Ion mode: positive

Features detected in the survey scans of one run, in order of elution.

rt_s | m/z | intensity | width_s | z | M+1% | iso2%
959 | 660.441 | 9.0e1 | 4 | - | - | -
959 | 651.446 | 5.6e1 | 8 | - | - | -
959 | 547.432 | 5.2e1 | 10 | - | - | -
959 | 467.376 | 3.6e1 | 10 | - | - | -
959 | 229.140 | 3.5e1 | 8 | - | - | -
959 | 824.564 | 3.4e1 | 3 | - | - | -
960 | 571.474 | 6.7e1 | 10 | - | - | -
960 | 391.282 | 4.8e1 | 6 | - | - | -
960 | 866.536 | 6.9e1 | 3 | - | - | -
960 | 574.492 | 5.8e1 | 13 | - | - | -
960 | 655.278 | 4.9e1 | 3 | - | - | -
960 | 603.457 | 4.4e1 | 6 | - | - | -
960 | 796.521 | 4.2e1 | 5 | - | - | -
961 | 335.262 | 8.5e1 | 12 | - | - | -
961 | 906.568 | 5.9e1 | 11 | - | - | -
961 | 177.053 | 4.1e1 | 4 | - | - | -
961 | 911.549 | 6.6e1 | 12 | - | - | -
961 | 734.450 | 3.6e1 | 8 | - | - | -
961 | 426.390 | 3.4e1 | 6 | - | - | -
962 | 814.521 | 8.4e1 | 3 | - | - | -
962 | 820.551 | 7.1e1 | 5 | - | - | -
962 | 801.451 | 6.2e1 | 4 | - | - | -
962 | 706.418 | 5.3e1 | 4 | - | - | -
962 | 190.959 | 3.6e1 | 25 | - | - | -
962 | 889.582 | 1.3e2 | 5 | 1 | 52 | 23
962 | 739.401 | 8.3e1 | 8 | - | - | -
962 | 746.447 | 6.6e1 | 5 | - | - | -
962 | 595.481 | 6.1e1 | 3 | - | - | -
962 | 728.478 | 5.5e1 | 4 | - | - | -
962 | 426.398 | 4.7e1 | 3 | - | - | -
962 | 188.960 | 4.5e1 | 22 | - | - | -
962 | 955.559 | 4.5e1 | 4 | - | - | -
963 | 108.907 | 8.8e1 | 51 | - | - | -
963 | 647.396 | 4.7e1 | 7 | - | - | -
963 | 688.434 | 4.1e1 | 4 | - | - | -
964 | 705.402 | 9.3e1 | 5 | - | - | -
964 | 783.580 | 5.6e1 | 5 | - | - | -
964 | 707.463 | 5.1e1 | 11 | - | - | -
964 | 754.526 | 9.9e1 | 5 | - | - | -
964 | 383.366 | 7.2e1 | 15 | 1 | 35 | -
964 | 724.491 | 4.6e1 | 15 | - | - | -
964 | 489.353 | 3.9e1 | 12 | - | - | -
966 | 102.129 | 9.3e1 | 62 | - | - | -
966 | 805.508 | 4.5e1 | 4 | - | - | -
966 | 800.547 | 3.8e1 | 4 | - | - | -
966 | 633.427 | 3.5e1 | 5 | - | - | -
966 | 620.272 | 7.6e1 | 8 | - | - | -
967 | 712.448 | 6.9e1 | 5 | - | - | -
967 | 731.492 | 6.0e1 | 4 | - | - | -
967 | 672.429 | 7.4e1 | 12 | - | - | -
967 | 815.488 | 5.3e1 | 4 | - | - | -
968 | 817.489 | 1.2e2 | 6 | 1 | 61 | -
968 | 766.471 | 7.3e1 | 4 | - | - | -
968 | 866.603 | 6.6e1 | 4 | - | - | -
968 | 921.607 | 5.0e1 | 3 | - | - | -
968 | 607.301 | 8.8e1 | 8 | - | - | -
968 | 737.416 | 8.6e1 | 6 | - | - | -
968 | 641.479 | 7.5e1 | 4 | - | - | -
968 | 777.448 | 7.2e1 | 5 | - | - | -
968 | 771.431 | 6.0e1 | 4 | - | - | -
968 | 867.589 | 4.3e1 | 5 | - | - | -
969 | 721.447 | 5.4e1 | 8 | 1 | 72 | -
969 | 637.261 | 4.6e1 | 5 | - | - | -
969 | 726.482 | 4.2e1 | 3 | - | - | -
969 | 833.474 | 3.8e1 | 3 | - | - | -
969 | 754.517 | 1.1e2 | 7 | - | - | -
969 | 721.455 | 5.6e1 | 4 | 1 | 69 | -
969 | 861.496 | 5.2e1 | 6 | - | - | -
969 | 190.959 | 4.3e1 | 5 | - | - | -
969 | 834.512 | 3.4e1 | 6 | - | - | -
970 | 714.473 | 8.4e1 | 13 | - | - | -
970 | 102.074 | 5.2e1 | 4 | - | - | -
970 | 435.289 | 4.5e1 | 8 | - | - | -
970 | 451.283 | 3.5e1 | 9 | - | - | -
970 | 653.300 | 9.1e1 | 7 | - | - | -
970 | 617.432 | 6.9e1 | 8 | - | - | -
970 | 712.459 | 6.4e1 | 7 | - | - | -
970 | 615.410 | 5.1e1 | 5 | - | - | -
970 | 571.479 | 4.8e1 | 5 | - | - | -
970 | 383.261 | 4.7e1 | 9 | 1 | 39 | -
970 | 939.601 | 4.0e1 | 5 | - | - | -
970 | 316.202 | 3.9e1 | 6 | - | - | -
971 | 600.416 | 8.1e1 | 5 | - | - | -
971 | 585.438 | 6.3e1 | 5 | - | - | -
971 | 317.206 | 5.2e1 | 4 | 1 | 27 | -
971 | 391.284 | 5.1e1 | 9 | - | - | -
971 | 618.426 | 4.1e1 | 5 | - | - | -
971 | 601.431 | 1.2e2 | 5 | 1 | 39 | -
971 | 674.442 | 8.4e1 | 10 | - | - | -
971 | 581.402 | 3.8e1 | 5 | - | - | -
971 | 826.559 | 3.5e1 | 4 | - | - | -
971 | 537.875 | 3.4e1 | 6 | - | - | -
972 | 567.421 | 6.0e1 | 4 | - | - | -
972 | 818.523 | 4.1e1 | 4 | - | - | -
972 | 565.407 | 3.7e1 | 4 | - | - | -
972 | 831.512 | 3.7e1 | 4 | - | - | -
972 | 584.423 | 7.6e1 | 4 | - | - | -
972 | 707.475 | 3.6e1 | 4 | - | - | -
973 | 413.377 | 5.4e1 | 8 | - | - | -
973 | 106.907 | 9.2e1 | 57 | - | - | -
973 | 144.984 | 4.7e1 | 12 | - | - | -
973 | 142.098 | 3.7e1 | 32 | - | - | -
974 | 738.556 | 6.1e1 | 3 | - | - | -
974 | 367.339 | 5.4e1 | 7 | - | - | -
974 | 383.371 | 4.9e1 | 4 | - | - | -
974 | 716.575 | 1.4e2 | 4 | 1 | 47 | -
975 | 554.517 | 7.5e1 | 4 | - | - | -
976 | 688.278 | 9.0e1 | 2 | - | - | -
976 | 723.286 | 6.2e1 | 5 | - | - | -
976 | 1232.583 | 3.4e1 | 6 | - | - | -
977 | 595.260 | 1.2e2 | 3 | - | - | -
977 | 1279.584 | 9.4e1 | 5 | - | - | -
977 | 707.297 | 9.0e1 | 7 | 1 | 44 | -
977 | 389.137 | 7.6e1 | 5 | - | - | -
977 | 257.130 | 7.5e1 | 6 | - | - | -
977 | 1252.537 | 5.6e1 | 6 | - | - | -
977 | 627.295 | 5.5e1 | 3 | - | - | -
977 | 661.281 | 5.4e1 | 7 | - | - | -
977 | 740.300 | 5.2e1 | 7 | - | - | -
977 | 611.376 | 1.3e2 | 5 | - | - | -
977 | 1261.570 | 1.3e2 | 7 | 1 | 86 | -
977 | 711.286 | 1.2e2 | 7 | - | - | -
977 | 1218.571 | 7.7e1 | 6 | - | - | -
977 | 614.453 | 5.9e1 | 4 | 1 | 52 | -
977 | 749.175 | 5.3e1 | 6 | - | - | -
977 | 1319.494 | 4.9e1 | 2 | 1 | 65 | 100
977 | 1248.589 | 4.9e1 | 5 | - | - | -
977 | 1264.579 | 4.2e1 | 5 | - | - | -
978 | 659.289 | 1.1e2 | 7 | - | - | -
978 | 613.463 | 9.4e1 | 4 | - | - | -
978 | 677.268 | 9.2e1 | 6 | - | - | -
978 | 1228.561 | 9.2e1 | 7 | - | - | -
978 | 1251.549 | 7.3e1 | 5 | - | - | -
978 | 715.207 | 7.0e1 | 8 | - | - | -
978 | 692.308 | 6.2e1 | 6 | - | - | -
978 | 1243.555 | 5.9e1 | 6 | 1 | 81 | -
978 | 1295.553 | 5.5e1 | 4 | - | - | -
978 | 724.306 | 5.4e1 | 7 | - | - | -
978 | 746.293 | 4.7e1 | 5 | - | - | -
978 | 735.293 | 4.2e1 | 3 | - | - | -
978 | 725.284 | 3.5e1 | 5 | - | - | -
978 | 1253.556 | 3.4e1 | 3 | - | - | -
978 | 303.629 | 3.4e1 | 4 | - | - | -
978 | 662.303 | 1.4e2 | 5 | 1 | 68 | -
978 | 710.305 | 1.3e2 | 5 | - | - | -
978 | 728.300 | 1.2e2 | 6 | 1 | 67 | 52
978 | 650.305 | 7.9e1 | 6 | - | - | -
978 | 745.277 | 6.4e1 | 6 | - | - | -
978 | 724.294 | 5.2e1 | 5 | - | - | -
978 | 1277.567 | 4.7e1 | 7 | 1 | 76 | -
978 | 1819.899 | 4.1e1 | 4 | - | - | -
978 | 1281.564 | 3.6e1 | 4 | - | - | -
978 | 599.265 | 3.4e1 | 4 | - | - | -
979 | 714.299 | 1.3e2 | 5 | - | - | -
979 | 699.300 | 1.2e2 | 4 | - | - | -
979 | 717.290 | 1.2e2 | 6 | - | - | -
979 | 716.317 | 7.6e1 | 7 | - | - | -
979 | 744.298 | 6.3e1 | 7 | - | - | -
979 | 715.196 | 6.1e1 | 8 | - | - | -
979 | 722.289 | 4.6e1 | 8 | - | - | -
979 | 614.957 | 4.5e1 | 5 | - | - | -
979 | 881.630 | 3.7e1 | 7 | - | - | -
979 | 1295.579 | 3.6e1 | 5 | - | - | -
979 | 1245.579 | 1.4e2 | 7 | 1 | 78 | 63
979 | 714.308 | 1.2e2 | 6 | - | - | -
979 | 595.253 | 1.1e2 | 5 | 1 | 60 | -
979 | 741.285 | 1.1e2 | 6 | - | - | -
979 | 643.293 | 1.0e2 | 7 | - | - | -
979 | 1227.559 | 1.0e2 | 6 | - | - | -
979 | 686.288 | 9.2e1 | 8 | - | - | -
979 | 688.282 | 8.9e1 | 5 | - | - | -
979 | 613.962 | 6.3e1 | 4 | - | - | -
979 | 596.264 | 6.1e1 | 9 | - | - | -
979 | 726.294 | 5.5e1 | 7 | - | - | -
979 | 732.305 | 4.2e1 | 5 | - | - | -
980 | 721.276 | 8.5e1 | 9 | - | - | -
980 | 626.292 | 7.8e1 | 6 | - | - | -
980 | 751.181 | 6.5e1 | 8 | - | - | -
980 | 733.275 | 4.9e1 | 7 | - | - | -
980 | 320.141 | 4.8e1 | 8 | - | - | -
980 | 1291.562 | 3.8e1 | 5 | - | - | -
980 | 581.244 | 6.4e1 | 9 | - | - | -
980 | 627.287 | 6.0e1 | 4 | - | - | -
980 | 737.294 | 4.0e1 | 5 | - | - | -
981 | 703.290 | 1.2e2 | 4 | - | - | -
981 | 273.127 | 6.1e1 | 7 | - | - | -
981 | 1211.569 | 5.3e1 | 7 | - | - | -
981 | 630.281 | 5.2e1 | 6 | - | - | -
981 | 319.641 | 4.1e1 | 5 | - | - | -
982 | 723.297 | 4.4e1 | 4 | - | - | -
982 | 557.421 | 6.5e1 | 5 | - | - | -
982 | 389.136 | 6.4e1 | 4 | - | - | -
983 | 832.645 | 7.0e1 | 5 | - | - | -
983 | 1015.461 | 5.9e1 | 4 | 1 | 55 | -
983 | 729.503 | 5.4e1 | 6 | 1 | 51 | -
983 | 307.226 | 1.4e2 | 5 | - | - | -
983 | 948.521 | 9.4e1 | 8 | - | - | -
983 | 789.610 | 6.0e1 | 4 | - | - | -
983 | 554.520 | 5.5e1 | 7 | - | - | -
983 | 604.277 | 4.7e1 | 5 | - | - | -
